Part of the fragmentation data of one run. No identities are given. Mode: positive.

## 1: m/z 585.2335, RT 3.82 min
62.0373	390
207.0500	472
281.1009	486
309.1328	999
353.6613	404
369.1100	506
379.2048	404
385.1730	575
445.4843	424
583.3234	417

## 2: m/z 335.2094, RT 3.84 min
130.0851	268
211.1502	249
215.1047	341
221.1662	245
255.1731	298
273.2624	249
301.2110	256
319.2245	253
333.1669	620
333.2045	999

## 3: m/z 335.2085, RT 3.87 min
127.0050	271
143.0845	274
145.0986	332
163.1120	244
189.1225	244
201.0969	244
287.1432	386
297.1905	278
319.2261	356
333.2044	999

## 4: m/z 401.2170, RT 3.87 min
179.0714	459
201.1251	347
273.1418	315
279.1237	342
291.1496	297
313.1419	549
323.2006	383
339.1879	315
353.1740	378
399.2119	999

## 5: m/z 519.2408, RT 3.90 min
208.0706	236
239.1637	513
301.1311	999
303.1545	572
305.1682	277
319.1451	592
345.1709	263
347.1763	248
517.2388	680
517.3069	427

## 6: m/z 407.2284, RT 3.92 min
156.0428	190
169.0463	195
280.1646	231
281.1685	190
320.1945	999
321.1961	251
361.1999	612
362.1998	192
389.2310	239
405.2603	237

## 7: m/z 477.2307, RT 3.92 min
125.1325	179
259.1302	191
277.1575	176
301.1431	253
306.1542	185
319.1566	259
383.1917	173
431.2119	206
475.2272	999
475.2624	343

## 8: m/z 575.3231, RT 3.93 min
199.1151	197
255.1557	657
313.1915	368
343.1723	241
345.2018	238
357.2001	201
359.2163	226
401.2133	999
402.2276	267
573.4420	201

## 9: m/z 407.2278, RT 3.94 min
280.1664	454
281.1354	392
320.1958	586
321.1656	213
321.1927	468
352.1800	189
361.1982	999
362.1963	252
389.2323	372
405.2577	619

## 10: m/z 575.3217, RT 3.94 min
197.1122	508
234.0880	384
255.1570	745
313.1993	378
343.1736	863
344.1819	402
357.1732	343
401.2148	999
573.2906	426
573.3484	449

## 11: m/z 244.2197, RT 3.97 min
109.1026	286
162.1399	149
165.1721	147
183.1755	230
212.1022	180
221.1127	154
226.1840	149
226.2187	686
227.1998	999
228.1971	190

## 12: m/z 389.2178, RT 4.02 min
149.0226	934
157.1006	467
167.0307	560
187.1136	504
197.1401	439
203.1409	544
295.1866	495
373.2370	999
374.2425	407
387.1738	467

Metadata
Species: Cyanobacteria
Mass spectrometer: maXis
Preparation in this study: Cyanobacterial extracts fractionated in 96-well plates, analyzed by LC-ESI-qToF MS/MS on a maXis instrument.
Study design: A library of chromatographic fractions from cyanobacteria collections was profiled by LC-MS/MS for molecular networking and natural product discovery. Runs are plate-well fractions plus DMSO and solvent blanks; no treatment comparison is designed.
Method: LC-ESI-qToF MS/MS, maXis
Dataset: Cyanobacteria
